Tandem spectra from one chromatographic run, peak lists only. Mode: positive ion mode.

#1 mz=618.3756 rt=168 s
88.1133=466 531.2723=32 559.1705=32 618.3779=1000

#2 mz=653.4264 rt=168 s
59.0656=52 123.0928=21 163.1116=86 219.1749=940 309.2818=55 310.2782=152 524.2578=22 524.2711=133 580.3259=117 593.2992=35 594.1452=35 636.3001=49 636.3278=37 636.3713=85 636.3948=125 636.4210=49 653.4218=1000

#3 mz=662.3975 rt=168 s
88.1144=126 115.0838=6 132.1061=6 132.1356=19 184.0716=19 433.1370=26 498.1687=6 539.3452=10 558.1790=16 616.1956=10 617.1591=14 617.1808=136 662.3942=1000

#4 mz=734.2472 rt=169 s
521.1423=21 594.1657=35 616.1757=1000 638.1595=176 674.2288=209 734.2570=81

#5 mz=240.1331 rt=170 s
84.0832=49 85.0412=247 114.0359=39 127.0503=21 127.0878=459 156.0505=69 156.0845=40 156.1144=29 157.1362=29 180.9805=138 181.0903=21 195.1224=43 198.0841=43 198.0948=19 208.1152=20 223.1154=163 223.1547=34 240.1358=1000

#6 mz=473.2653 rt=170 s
59.0637=187 145.1034=9 306.1968=62 413.2507=23 413.2653=23 473.2632=1000

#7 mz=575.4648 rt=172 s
59.0650=32 119.0839=37 223.0536=37 279.1162=30 321.0247=61 335.1776=158 377.0898=177 433.1569=856 433.3199=45 441.3738=30 461.3603=85 515.3271=82 521.4247=66 531.2613=91 539.4290=65 539.4717=34 557.4501=421 575.4673=1000

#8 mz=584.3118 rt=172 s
107.0500=30 159.0798=191 175.0164=50 231.0795=52 253.1223=40 287.1407=15 373.1045=17 483.1949=97 522.3181=17 539.2531=739 549.4494=36 582.4387=20 584.3108=1000

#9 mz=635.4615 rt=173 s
59.0669=8 97.0775=6 102.1297=6 337.2092=18 353.2062=11 355.2152=135 397.1901=9 532.2749=29 533.2858=5 553.2565=115 572.3857=5 573.1627=9 573.3789=5 617.4340=8 618.1846=41 633.4265=7 635.4609=1000

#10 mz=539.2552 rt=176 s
107.0522=17 121.0659=14 131.0459=17 131.0824=34 144.0593=19 159.0810=290 175.0166=86 213.0145=16 231.0775=54 253.1220=23 357.0542=26 456.2128=27 479.2029=26 483.1986=163 504.4089=42 522.3262=14 522.4261=108 539.2546=1000

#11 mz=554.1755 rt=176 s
207.0313=102 223.0634=240 266.9991=192 281.0502=208 297.0821=43 341.0192=33 355.0699=690 371.1011=1000 419.1872=33 420.1832=104 429.0835=22 519.1426=42 537.1489=90 552.5032=27 554.1751=229

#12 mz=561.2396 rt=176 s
142.0811=7 441.2078=12 501.3783=7 525.4760=13 543.4839=27 561.2349=1000

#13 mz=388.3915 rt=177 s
58.0678=22 88.1108=8 91.0558=42 101.0599=27 111.0436=32 129.0546=54 132.1010=11 147.0697=12 259.1892=23 259.2055=8 283.2604=8 296.3304=120 305.1592=11 353.3087=51 353.3349=9 371.2335=44 371.3154=125 388.3923=1000

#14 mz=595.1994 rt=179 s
59.0642=624 164.9227=221 279.2195=101 391.3488=230 391.3722=90 405.3723=204 406.3734=204 464.3842=98 542.4532=212 542.4625=118 551.2869=154 559.4751=323 560.4523=695 560.4741=1000 577.4568=73 577.4783=328 578.4697=183 578.4894=895

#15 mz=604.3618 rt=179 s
74.0988=143 88.1133=19 119.0848=31 133.0614=12 228.9973=12 229.0143=8 263.1281=31 323.2699=14 324.2834=13 386.1737=16 397.1960=13 435.1691=20 531.2704=149 545.2623=46 587.3226=108 587.3489=16 602.4513=8 604.3588=1000

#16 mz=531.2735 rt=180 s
117.0706=11 119.0862=526 133.0652=108 135.0805=17 235.1485=29 237.1635=11 243.1003=20 261.1135=13 263.1286=95 307.1190=40 397.2027=102 411.1789=70 531.2734=1000

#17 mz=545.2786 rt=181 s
165.0310=37 183.0408=134 229.0021=320 379.1080=111 435.1699=1000 545.2777=386

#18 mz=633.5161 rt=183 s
59.0624=93 101.1087=25 102.1309=65 103.0846=47 242.2867=142 243.2825=39 351.3095=57 353.1988=64 498.1532=68 511.1581=32 531.2950=25 571.1760=26 571.2006=26 574.1602=34 615.1826=27 616.1713=293 616.4487=67 633.5149=1000

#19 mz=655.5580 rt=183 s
59.0638=119 219.1757=30 354.1886=29 526.1796=18 526.2047=29 581.2620=24 582.2478=182 582.2802=73 595.3035=31 638.3124=845 638.4149=49 655.5582=1000

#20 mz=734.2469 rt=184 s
521.1376=69 594.1663=86 616.1722=1000 638.1547=269 674.1284=30 674.1877=43 674.2242=195 734.2528=60

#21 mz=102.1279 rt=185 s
58.0679=38 60.0478=487 60.0846=252 72.0834=10 74.0986=20 102.1296=1000

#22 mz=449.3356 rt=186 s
59.0632=239 104.9930=67 207.0237=23 243.0194=28 315.2241=57 367.2807=1000 389.2630=434 391.2479=21 414.3192=33 414.3479=55 417.1525=35 431.3535=36 432.3193=27

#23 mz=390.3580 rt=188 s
84.0780=84 88.1124=21 223.2060=136 245.2370=24 307.1390=80 313.2721=108 316.2293=108 325.0444=55 329.2584=134 330.2434=764 349.0647=142 355.2839=690 373.2366=29 373.3225=147 390.3523=1000

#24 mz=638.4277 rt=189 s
59.0633=181 363.1726=25 377.0994=8 393.0937=8 419.2378=26 475.3163=40 526.1855=24 581.2547=10 582.2346=35 582.2526=26 582.2680=8 585.4785=10 593.3561=79 603.4897=10 621.3051=132 621.3550=10 636.3956=13 638.4213=1000

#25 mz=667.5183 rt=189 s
309.2108=205 323.2264=137 383.2470=37 607.4928=108 649.5156=6 667.5171=1000

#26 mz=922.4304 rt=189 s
521.1382=54 594.1688=112 638.1578=796 656.1669=48 922.4275=1000

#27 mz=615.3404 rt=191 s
133.1015=7 171.1056=7 263.2409=13 264.2453=9 281.2469=36 282.2543=35 299.2536=8 317.2640=25 318.2745=19 441.2133=13 497.2755=60 555.2422=16 556.1741=41 562.4858=23 580.5044=73 597.4487=23 598.5174=42 615.3417=1000

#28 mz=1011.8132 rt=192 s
309.2064=42 635.4879=21 653.5120=32 667.5157=891 727.5400=106 1011.8076=1000

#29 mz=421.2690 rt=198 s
88.1168=26 113.0000=196 143.1583=42 169.0263=778 256.9576=72 256.9991=84 326.0432=25 329.2136=25 334.1540=25 338.2214=38 338.9753=32 361.0409=20 361.2273=26 386.3326=128 404.2288=47 404.3340=21 404.3506=157 421.2720=1000

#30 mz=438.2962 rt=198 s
112.9998=156 149.0258=29 150.0280=29 151.0293=22 169.0263=783 239.1483=86 393.2881=39 397.2909=32 421.2699=1000 421.3396=30 421.3563=44 438.3009=245

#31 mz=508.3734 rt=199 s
88.1127=770 118.0886=27 118.1158=30 118.1261=26 426.3302=56 435.2311=22 448.2550=17 491.2913=24 508.3747=1000

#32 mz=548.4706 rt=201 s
119.0860=278 133.0654=61 235.1501=27 251.2014=73 263.1275=91 279.2356=78 307.1179=37 397.2008=103 411.1805=56 489.2519=27 513.4337=44 531.2737=1000 531.4376=227

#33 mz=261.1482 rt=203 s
98.9767=1000 99.9773=201 138.9985=30 140.0000=367 141.0053=184 141.0394=246 159.0325=261 160.0060=131 160.0390=33 184.0619=35 201.0660=110

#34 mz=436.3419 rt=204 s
71.0866=22 113.1337=25 149.0234=606 167.0340=98 261.1435=24 279.1570=111 353.1877=16 391.2854=592 418.3657=14 419.2997=13 436.3401=1000

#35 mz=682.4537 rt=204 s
59.0643=115 119.0860=140 133.0660=95 235.1508=59 279.1254=52 307.1193=51 397.2051=56 411.1757=91 429.1782=50 531.2723=296 581.2764=99 619.3970=48 622.1797=193 637.3035=59 637.3330=445 637.3612=114 665.3484=491 682.4527=1000

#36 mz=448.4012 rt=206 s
88.1158=90 99.0449=24 111.0391=50 129.0553=143 147.0658=205 156.1372=75 305.1700=63 317.2440=85 330.2496=131 355.0751=45 385.3269=252 385.3541=47 403.3385=216 413.3241=826 431.3127=25 431.3404=1000

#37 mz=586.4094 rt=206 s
102.1259=27 119.0859=242 133.0698=27 135.0796=101 155.1801=22 273.2573=130 281.1405=75 289.2536=91 425.3232=24 449.2962=25 526.2524=27 526.2880=55 551.3727=28 569.3787=1000 569.4507=43 586.4014=912

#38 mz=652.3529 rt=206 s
88.1131=179 390.3380=17 590.2438=10 592.1896=11 592.4026=39 614.1639=56 616.1683=91 635.2765=16 650.2748=22 652.3487=1000

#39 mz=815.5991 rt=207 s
184.0707=24 413.2669=1000 425.3241=236 797.4274=45 815.5927=644

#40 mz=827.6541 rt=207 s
184.0729=28 391.2845=81 392.2845=77 425.3238=1000 436.3422=234 437.1960=73 437.3442=272 809.5298=22 827.6533=294

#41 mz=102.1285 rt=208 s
57.0741=11 58.0688=39 60.0473=462 60.0840=254 74.0974=28 102.1284=1000

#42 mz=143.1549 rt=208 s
59.0628=108 84.0822=47 101.1082=105 102.0943=11 143.1546=1000

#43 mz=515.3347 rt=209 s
100.1208=16 101.1062=16 125.1035=7 231.0965=12 418.3773=41 453.3326=242 455.3179=76 471.3448=267 498.3169=9 515.3317=1000

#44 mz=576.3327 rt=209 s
119.0856=248 133.0645=90 171.1219=28 187.1214=21 235.1490=23 243.1063=37 263.1287=73 307.1169=65 397.1992=158 411.1788=113 531.2723=1000 559.2855=36 559.4501=28 576.3331=763

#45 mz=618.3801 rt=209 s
88.1126=328 263.1357=9 455.3234=11 500.1516=40 531.2773=24 558.1340=16 558.1694=46 559.1664=126 577.1801=13 577.1902=16 616.2162=26 618.3745=1000

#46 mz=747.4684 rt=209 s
177.0912=129 276.0979=175 400.1543=79 413.2845=80 506.1851=641 562.2458=187 562.2755=187 614.1834=293 616.1746=163 618.3133=1000 618.3471=98 674.3563=473 674.3877=290 687.2266=69 729.5144=107 730.3266=36 730.4315=528 747.4652=565

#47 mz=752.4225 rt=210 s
88.1137=48 184.0712=79 362.1967=14 578.2130=18 752.4193=1000

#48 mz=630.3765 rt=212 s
88.1133=11 100.1112=70 119.0872=66 133.0623=29 235.1504=11 237.1554=13 240.1463=37 263.1310=17 307.1203=18 357.0693=10 397.2001=60 411.1747=35 518.9929=13 531.2701=310 567.3722=11 568.1827=11 570.4019=31 630.3789=1000

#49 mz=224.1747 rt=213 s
77.0419=92 82.0275=50 84.0829=136 93.0760=148 98.0703=55 122.0718=164 123.0549=139 140.0421=49 140.0818=206 141.1402=74 150.0235=162 164.1158=97 178.0544=56 182.0586=56 182.0865=84 182.1312=561 182.1633=56 224.1759=1000

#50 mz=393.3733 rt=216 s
57.0736=38 71.0875=53 113.1329=39 114.1375=22 121.0294=34 122.0325=22 149.0240=1000 150.0264=958 151.0283=664 167.0347=112 168.0379=106 169.0390=114 263.1539=29 280.1613=87 281.1656=96 310.1856=22 393.3717=136

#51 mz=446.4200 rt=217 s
88.1128=49 109.1017=248 127.1117=97 137.0951=37 164.0813=63 165.0904=185 166.0918=41 205.1269=52 363.2101=45 363.2408=63 365.3395=378 383.3531=720 401.3582=337 405.2949=128 428.3665=1000 429.3083=118 429.3785=177 446.4177=413

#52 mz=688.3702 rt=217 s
105.0708=97 149.0242=30 233.1040=25 245.1024=24 285.1707=107 391.2837=64 395.2094=38 411.2008=40 413.2144=50 431.2278=311 465.1729=21 483.1892=50 503.3087=39 511.2469=98 549.2686=161 551.2849=483 671.3394=711 688.3686=1000

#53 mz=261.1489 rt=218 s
54.9881=37 98.9761=1000 99.9776=375 139.9962=73 140.0108=204 141.0036=263 141.0393=146 158.9957=31 159.0326=202 160.0033=234 160.0296=187 160.0397=120 200.0600=35

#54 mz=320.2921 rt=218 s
97.0643=15 98.9766=8 140.0041=46 158.9938=68 194.0529=32 219.0953=114 237.1325=24 260.1384=25 285.1678=39 303.2271=54 320.2964=1000

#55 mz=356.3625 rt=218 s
57.0687=58 59.0627=1000 88.1133=265 100.1102=77 161.0919=195 177.1582=68 227.1239=422 239.1475=139 239.1573=79 253.1389=163 271.1603=127 297.1510=44 298.3067=547 298.3199=133 339.2945=94 339.3251=796 356.3573=338

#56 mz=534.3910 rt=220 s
88.1125=361 119.0838=10 143.1149=11 143.1525=42 144.1552=11 397.0349=9 397.0545=15 411.0980=25 419.1599=19 439.1263=48 439.1452=19 534.3940=1000

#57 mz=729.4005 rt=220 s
59.0613=7 413.2692=50 729.3942=1000

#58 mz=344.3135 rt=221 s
57.0727=40 88.1110=40 95.0854=34 98.9843=68 137.1332=32 152.0627=83 153.0684=34 174.9921=81 215.0248=63 233.0346=45 239.2363=132 251.0004=83 251.0474=33 309.2794=771 327.0083=197 327.0775=1000 327.1981=83 327.2883=438

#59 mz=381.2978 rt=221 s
127.0883=27 128.0863=11 142.1003=17 143.1546=29 172.9412=9 195.1131=27 214.9866=14 222.1666=14 240.1402=7 254.1520=38 260.9721=15 260.9938=8 280.1607=24 280.1950=32 294.1731=8 298.1346=8 364.3131=100 381.2960=1000

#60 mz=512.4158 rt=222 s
88.1150=28 133.0644=45 133.0861=56 139.0795=35 177.0921=201 207.1051=28 221.1386=50 327.1754=122 327.2001=251 379.3530=84 421.3664=116 449.3660=99 452.2928=42 467.3529=62 467.3748=101 477.3651=70 495.3719=232 512.4086=1000

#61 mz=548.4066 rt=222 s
102.1253=131 119.0849=283 263.1313=166 279.2343=76 307.1196=80 341.2548=84 367.3295=142 385.3410=89 397.1937=114 411.2003=231 489.2631=214 490.2980=101 495.4091=228 507.1038=205 513.2497=129 531.2357=79 531.2687=1000 531.4432=539

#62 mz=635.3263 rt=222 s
163.1117=28 215.1420=12 219.1747=46 223.0542=12 241.1936=14 271.2036=18 279.1152=19 297.1237=8 335.1776=17 361.0926=18 411.0630=7 467.1390=91 523.2033=159 557.1577=7 579.2632=227 594.1351=13 618.1784=31 635.3245=1000

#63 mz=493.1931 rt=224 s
102.1286=784 103.0845=29 103.1318=147 117.0060=43 117.0135=49 291.1226=49 350.9979=40 364.1736=62 398.0877=43 412.0977=44 420.2272=148 463.1766=397 476.3042=122 476.3693=63 493.1892=1000

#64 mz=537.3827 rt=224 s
69.0395=80 111.0483=175 129.0536=175 143.1532=64 147.0689=46 239.2412=66 367.2943=62 385.2922=826 403.3036=1000 477.3571=23 537.3791=973

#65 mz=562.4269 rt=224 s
88.1113=44 100.1134=17 119.0910=19 171.1093=14 184.0796=31 240.0934=13 413.2790=34 433.1427=29 433.1638=24 477.3910=27 527.4169=16 527.4442=43 544.4315=24 544.4780=39 545.2568=15 545.2897=39 545.4536=15 562.4220=1000

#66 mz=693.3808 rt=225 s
59.0638=71 199.1310=15 303.1344=6 303.1516=21 393.2505=7 413.2647=24 525.3179=14 615.1548=56 631.1990=27 632.1620=18 633.1617=227 633.1845=122 633.2786=27 633.3195=36 635.3243=18 675.4945=28 693.3782=1000

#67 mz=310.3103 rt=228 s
72.0845=19 84.0821=13 88.1157=12 155.1193=14 166.1246=15 167.0841=20 168.1001=15 209.1215=14 225.1974=27 227.1817=15 237.1114=26 250.1855=15 250.2285=14 251.1366=21 268.1309=17 293.1741=112 293.1982=16 310.3103=1000

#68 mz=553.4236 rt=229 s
59.0632=90 321.1011=13 419.2038=23 433.2549=16 489.4783=28 493.2141=19 493.2365=21 493.3550=31 499.4553=20 500.4512=14 517.4398=11 517.4673=17 518.4672=15 535.4686=39 536.3492=23 536.4587=12 551.6846=20 553.4227=1000

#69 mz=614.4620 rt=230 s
119.0867=9 133.0648=21 133.0885=7 177.0905=298 281.2497=11 317.2739=8 415.2330=40 429.2361=9 489.0534=8 496.1502=10 496.1820=6 555.1724=28 569.3795=16 579.5076=8 614.4598=1000

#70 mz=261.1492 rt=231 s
98.9760=1000 99.0139=101 99.9795=423 140.0006=224 140.0116=90 141.0074=121 141.0388=181 159.0329=380 160.0017=225 160.0444=303 178.0572=68 201.0563=144 201.0990=162 201.1233=36 202.0662=145 220.0959=38

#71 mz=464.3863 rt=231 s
74.0977=1000 88.1131=34 226.1592=34 417.3138=46 447.2487=63 447.2770=87

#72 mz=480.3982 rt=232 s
88.1130=701 89.1156=283 90.1195=32 223.0646=17 329.2683=274 361.3388=14 371.0986=22 372.9684=33 420.1572=39 438.1719=24 445.3761=16 463.3367=41 463.3550=92 463.3950=49 480.3945=1000

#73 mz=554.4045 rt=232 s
69.0395=32 88.1148=28 111.0431=27 119.0854=36 129.0552=167 147.0643=138 165.0852=109 239.2386=121 385.2958=946 385.3186=51 403.3030=1000 428.3611=27 494.2368=29 501.4353=131 519.3655=148 537.3628=461 537.3832=562 554.3991=255

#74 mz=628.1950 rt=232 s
73.0476=21 149.0456=21 207.0316=64 223.0628=242 241.0713=26 266.9999=215 281.0514=197 297.0852=72 341.0176=182 355.0700=959 371.1009=1000 389.1122=28 429.0886=155 445.1186=303 593.1533=80 611.1677=36 628.1903=719

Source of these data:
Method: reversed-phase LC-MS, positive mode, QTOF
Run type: pooled QC
Study: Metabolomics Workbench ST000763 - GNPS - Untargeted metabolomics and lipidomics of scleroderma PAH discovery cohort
